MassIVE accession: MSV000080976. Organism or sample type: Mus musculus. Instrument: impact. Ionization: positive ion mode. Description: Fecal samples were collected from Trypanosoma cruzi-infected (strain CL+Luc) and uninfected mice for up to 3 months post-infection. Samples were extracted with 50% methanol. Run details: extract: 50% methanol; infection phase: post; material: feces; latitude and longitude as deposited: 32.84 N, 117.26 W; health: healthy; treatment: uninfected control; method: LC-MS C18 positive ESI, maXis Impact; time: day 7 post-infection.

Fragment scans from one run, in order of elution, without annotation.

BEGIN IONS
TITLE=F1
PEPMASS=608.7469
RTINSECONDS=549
87.0493 39
99.0837 34
117.0951 85
157.1082 29
175.1369 48
233.1803 35
313.2021 46
331.2130 36
333.1557 32
371.2388 38
389.2558 85
410.2461 37
447.2933 91
449.2371 34
497.3037 30
505.3358 73
526.3289 28
563.3768 62
605.3972 82
605.7274 100
606.0652 63
606.4010 52
END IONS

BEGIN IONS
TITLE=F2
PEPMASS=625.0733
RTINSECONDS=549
99.0841 5
115.0800 4
117.0957 10
133.0894 5
157.1260 5
175.1368 8
186.1289 5
233.1777 6
313.2020 5
331.2100 6
355.0749 5
377.1812 5
389.2544 12
403.2357 4
435.2220 5
447.2939 11
448.3041 6
505.3379 6
563.3705 6
621.4230 10
622.0279 9
625.0719 100
END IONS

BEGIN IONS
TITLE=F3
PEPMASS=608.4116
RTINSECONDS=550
87.0486 35
99.0836 18
103.0426 22
117.0940 43
133.0902 25
157.1284 18
175.1375 37
275.1143 18
313.2024 17
371.2399 27
389.2527 39
391.1970 18
447.2932 52
448.2966 17
449.2408 26
468.2874 19
505.3326 42
565.3228 20
605.4005 100
605.7368 99
606.0684 63
606.4008 39
END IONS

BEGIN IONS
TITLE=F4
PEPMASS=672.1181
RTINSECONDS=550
87.0481 9
99.0842 13
115.0793 11
117.0948 31
133.0892 13
157.1234 16
175.1359 21
233.1796 11
313.2019 8
389.2539 12
447.2970 14
505.3339 15
621.4206 10
649.4305 20
649.7637 19
650.0998 14
668.7628 23
669.0981 52
669.4305 100
669.7689 15
669.9348 87
670.4435 44
END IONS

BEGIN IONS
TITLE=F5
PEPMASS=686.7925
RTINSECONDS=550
115.0795 28
117.0948 67
133.0897 34
157.1264 25
175.1369 42
177.1171 21
233.1801 24
389.2498 29
447.2947 52
505.3359 36
664.1038 32
664.4401 58
664.7732 20
683.4455 100
683.7809 78
683.9509 39
684.1121 52
684.4539 73
684.7184 31
684.7659 25
684.9586 87
685.2147 79
END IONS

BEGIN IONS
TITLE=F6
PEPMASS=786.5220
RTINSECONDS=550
87.0477 2
99.0834 3
115.0789 3
117.0591 2
117.0944 10
157.1247 4
175.1365 8
186.1272 4
233.1773 3
313.2018 2
389.2203 4
389.2524 4
447.2594 2
447.2946 6
505.3314 5
563.3467 3
563.3722 4
621.4117 3
679.4555 3
737.4654 3
764.5295 3
786.5225 100
END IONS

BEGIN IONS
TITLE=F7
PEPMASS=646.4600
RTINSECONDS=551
89.0645 11
117.0943 34
133.0901 17
157.1091 13
175.1366 26
233.1788 12
313.2012 15
331.2130 14
371.2405 12
389.2530 31
393.2086 16
411.2476 12
447.2950 35
505.3385 39
509.2939 12
563.3757 28
621.4158 19
625.3787 19
643.4142 14
644.0845 96
644.4200 100
644.7555 79
END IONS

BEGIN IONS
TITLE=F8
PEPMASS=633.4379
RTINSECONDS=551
99.0846 31
115.0796 34
117.0951 100
133.0900 37
157.1234 33
175.1365 65
233.1798 47
313.2018 36
331.2094 26
349.1868 48
371.2417 32
389.2500 66
447.2931 94
505.3326 82
523.3130 29
563.3743 68
581.3549 35
621.4175 57
630.0818 85
630.4150 47
631.4077 26
631.9157 27
END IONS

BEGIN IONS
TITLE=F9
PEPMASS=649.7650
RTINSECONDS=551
99.0849 4
117.0953 10
133.0908 5
175.1373 6
233.1776 4
313.2046 5
331.2115 4
353.2067 4
371.2468 5
389.2547 11
393.2131 6
440.2690 5
447.2945 13
469.2904 4
505.3351 10
563.3757 10
564.3841 4
567.3361 5
621.4219 5
625.3767 5
647.7338 5
649.7641 100
END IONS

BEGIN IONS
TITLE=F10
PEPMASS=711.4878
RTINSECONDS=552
87.0493 48
89.0637 37
99.0846 34
115.0794 35
117.0957 60
133.0902 56
157.1265 27
175.1364 65
177.1162 34
233.1792 30
389.2459 19
447.2917 19
593.3923 20
621.4062 18
623.3981 19
653.4306 30
707.7941 55
708.1319 69
708.4661 100
708.8002 46
709.1335 19
709.4626 34
END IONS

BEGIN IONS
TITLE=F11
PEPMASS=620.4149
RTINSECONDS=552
115.0802 4
117.0957 11
133.0900 4
157.1262 3
175.1366 8
233.1788 3
313.2000 4
331.2101 5
363.2035 3
371.2431 3
389.2548 8
447.2941 11
454.2838 4
477.2992 3
483.3022 4
505.3362 9
512.3279 3
563.3759 6
595.3677 3
617.3920 5
617.7293 4
620.4135 100
END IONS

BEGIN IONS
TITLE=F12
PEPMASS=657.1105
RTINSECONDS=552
81.0361 18
87.0476 25
103.0435 30
115.0789 19
117.0950 61
133.0898 27
157.1245 23
175.1368 42
233.1786 23
389.2523 31
447.2901 32
505.3344 34
563.3810 26
634.7539 53
635.0897 43
635.4226 26
653.7519 21
654.0922 95
654.4246 100
654.7592 55
655.0875 24
655.4265 24
END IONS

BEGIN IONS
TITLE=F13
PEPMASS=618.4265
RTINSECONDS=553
87.0495 31
89.0649 36
117.0957 100
133.0896 27
175.1379 54
233.1781 30
305.1606 36
313.2020 32
331.2129 29
363.2003 33
371.2438 30
389.2547 73
447.2955 98
479.2851 36
505.3335 50
512.3262 27
563.3798 74
595.3664 32
615.0685 52
615.4033 83
615.7445 56
616.0812 39
END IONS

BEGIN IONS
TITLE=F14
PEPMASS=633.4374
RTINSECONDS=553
87.0486 22
115.0803 21
117.0948 55
133.0899 25
175.1361 44
233.1770 22
313.2026 33
331.2103 30
349.1858 27
371.2404 21
389.2518 51
407.2265 22
447.2939 66
448.3003 28
505.3336 65
563.3763 40
581.3567 28
621.4163 26
629.7422 45
630.0809 100
630.4133 61
630.7509 38
END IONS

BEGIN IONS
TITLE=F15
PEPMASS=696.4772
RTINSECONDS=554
87.0485 40
99.0847 31
115.0793 43
117.0948 90
133.0901 72
157.1256 52
175.1376 72
177.1163 30
233.1776 29
389.2532 27
447.2951 31
461.2921 24
491.3140 27
505.3312 27
621.4213 25
667.4269 23
692.7849 24
693.1188 45
693.4550 92
693.7902 100
694.1206 71
694.4537 35
END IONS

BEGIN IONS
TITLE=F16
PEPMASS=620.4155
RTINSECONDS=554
99.0856 3
117.0951 8
133.0902 5
157.1081 3
157.1247 3
175.1366 5
186.1275 3
255.1612 3
305.1566 3
313.2010 4
331.2126 3
363.2020 3
371.2423 4
389.2539 8
396.2440 3
421.2445 3
447.2969 11
505.3369 9
537.3277 4
563.3787 5
595.3698 3
620.4135 100
END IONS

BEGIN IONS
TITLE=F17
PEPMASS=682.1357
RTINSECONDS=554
81.0362 20
89.0637 29
99.0831 26
115.0800 21
117.0946 79
133.0900 44
157.1275 30
175.1374 48
177.1149 21
233.1769 23
389.2503 31
447.2961 31
505.3339 34
563.3773 21
609.3794 20
637.4160 24
667.4281 22
678.7778 59
679.1137 100
679.4500 80
679.6867 21
679.7793 30
END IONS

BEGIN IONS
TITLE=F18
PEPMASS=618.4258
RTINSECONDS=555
117.0958 31
157.1238 16
175.1358 36
233.1766 20
313.1978 13
331.2133 17
363.2021 14
371.2430 14
389.2542 38
396.2493 13
421.2452 13
425.2662 15
447.2959 41
505.3360 30
537.3208 17
563.3776 23
595.3686 14
614.7358 14
615.0713 100
615.4066 98
615.7411 36
616.0747 15
END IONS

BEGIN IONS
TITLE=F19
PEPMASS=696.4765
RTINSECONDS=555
87.0476 24
99.0844 21
115.0790 23
117.0959 64
133.0898 39
157.1264 21
175.1372 58
233.1772 25
331.2081 18
371.2431 18
389.2504 29
447.2930 34
505.3360 30
563.3776 40
621.4166 23
679.4559 23
692.7822 22
693.1155 65
693.4534 100
693.7908 57
694.1242 34
696.4668 39
END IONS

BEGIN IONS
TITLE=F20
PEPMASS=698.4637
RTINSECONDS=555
87.0485 4
99.0847 4
115.0794 4
117.0950 9
133.0899 7
175.1366 7
177.1162 4
233.1781 3
313.2020 3
389.2516 6
433.2674 3
447.2935 9
505.3345 6
563.3786 7
621.4138 5
679.4578 4
695.4733 4
695.9735 7
696.2212 11
696.4653 8
696.7266 7
698.4628 100
END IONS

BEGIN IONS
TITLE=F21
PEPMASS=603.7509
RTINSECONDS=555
117.0947 76
133.0902 29
151.0878 30
175.1364 68
233.1799 38
313.2013 27
331.2102 31
371.2420 27
374.2307 29
377.2189 46
389.2526 74
432.2737 42
435.2574 29
447.2947 95
490.3131 32
493.2996 27
505.3366 74
563.3730 43
600.3954 100
600.7300 84
601.0663 72
601.3937 32
END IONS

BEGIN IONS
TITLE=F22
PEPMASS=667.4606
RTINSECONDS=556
87.0489 35
89.0642 23
99.0848 26
115.0798 22
117.0952 66
133.0894 41
157.1283 21
175.1369 38
233.1766 25
389.2477 22
405.2474 20
419.2620 22
447.2949 37
477.3074 21
505.3417 27
535.3438 20
563.3798 22
621.4162 19
664.1033 75
664.4383 100
664.7737 55
665.1111 27
END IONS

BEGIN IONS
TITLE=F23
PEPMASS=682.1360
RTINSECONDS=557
87.0483 24
99.0851 33
115.0792 24
117.0954 75
133.0900 46
157.1270 36
175.1371 72
177.1173 26
233.1789 34
331.2119 24
389.2539 48
433.2732 24
447.2930 59
505.3353 48
520.3284 24
563.3790 46
607.4061 22
621.4192 36
678.4418 41
678.7797 100
679.1158 75
679.4536 82
END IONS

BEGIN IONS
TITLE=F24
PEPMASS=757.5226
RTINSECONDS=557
99.0848 4
115.0791 3
117.0950 9
157.1095 3
157.1248 4
175.1376 9
186.1281 5
233.1779 5
313.2017 3
331.2111 3
389.2528 8
409.2693 3
438.2927 3
447.2938 9
467.3113 3
505.3377 8
506.3390 3
563.3777 8
621.4201 8
679.4627 6
737.5025 6
757.5219 100
END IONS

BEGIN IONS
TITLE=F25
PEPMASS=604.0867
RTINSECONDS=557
103.0420 15
115.0800 17
117.0961 31
133.0887 25
175.1357 24
186.1286 15
233.1772 13
313.2040 16
371.2466 21
377.2215 14
389.2520 38
390.2603 17
447.2959 48
461.2946 13
505.3377 27
551.3450 17
563.3752 18
600.3899 25
600.7303 100
601.0651 62
601.4038 22
601.4700 15
END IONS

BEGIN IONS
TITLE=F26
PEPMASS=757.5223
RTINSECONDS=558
99.0847 3
117.0950 8
157.1079 3
157.1262 4
175.1369 7
186.1280 3
233.1780 5
313.2022 3
331.2123 3
389.2542 8
438.2904 3
447.2948 10
467.3126 3
505.3364 10
506.3402 3
563.3771 7
564.3797 3
621.4203 7
679.4628 6
680.4667 3
737.5027 6
757.5219 100
END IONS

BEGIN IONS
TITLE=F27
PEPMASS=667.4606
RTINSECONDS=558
87.0491 48
99.0843 35
115.0799 41
117.0948 93
133.0910 54
157.1263 40
175.1369 83
177.1164 31
233.1790 42
313.2020 36
389.2531 70
393.2107 36
447.2942 80
505.3373 67
563.3757 52
621.4227 50
625.3785 30
639.3925 28
663.7635 39
664.1020 93
664.4388 100
664.7753 49
END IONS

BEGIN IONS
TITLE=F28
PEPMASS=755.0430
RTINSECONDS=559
99.0846 26
115.0794 28
117.0950 98
157.1078 29
157.1265 47
175.1368 81
186.1276 52
233.1785 51
313.2031 27
331.2125 24
389.2534 75
447.2963 100
505.3370 90
506.3437 25
563.3792 62
621.4183 56
679.4629 54
680.4654 24
737.5009 44
751.4921 27
751.8182 39
752.1533 26
END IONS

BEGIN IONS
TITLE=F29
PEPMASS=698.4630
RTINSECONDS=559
87.0483 8
99.0846 3
115.0791 4
117.0952 8
133.0883 4
157.1268 3
175.1376 6
177.1164 4
313.2015 3
389.2522 7
447.2952 6
505.3365 6
563.3784 8
600.3772 3
621.4192 5
655.3902 3
679.4600 5
695.9707 8
696.2197 15
696.4657 15
696.7252 7
698.4601 100
END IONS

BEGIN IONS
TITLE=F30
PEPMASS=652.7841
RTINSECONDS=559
89.0639 30
99.0837 36
117.0948 100
133.0901 48
175.1368 50
177.1170 26
186.1265 25
233.1762 31
313.2036 27
349.1864 31
389.2498 56
447.2923 82
476.3036 27
505.3334 67
523.3157 27
563.3743 52
621.4197 49
639.3882 34
649.4280 81
649.7663 84
650.0950 42
650.4306 37
END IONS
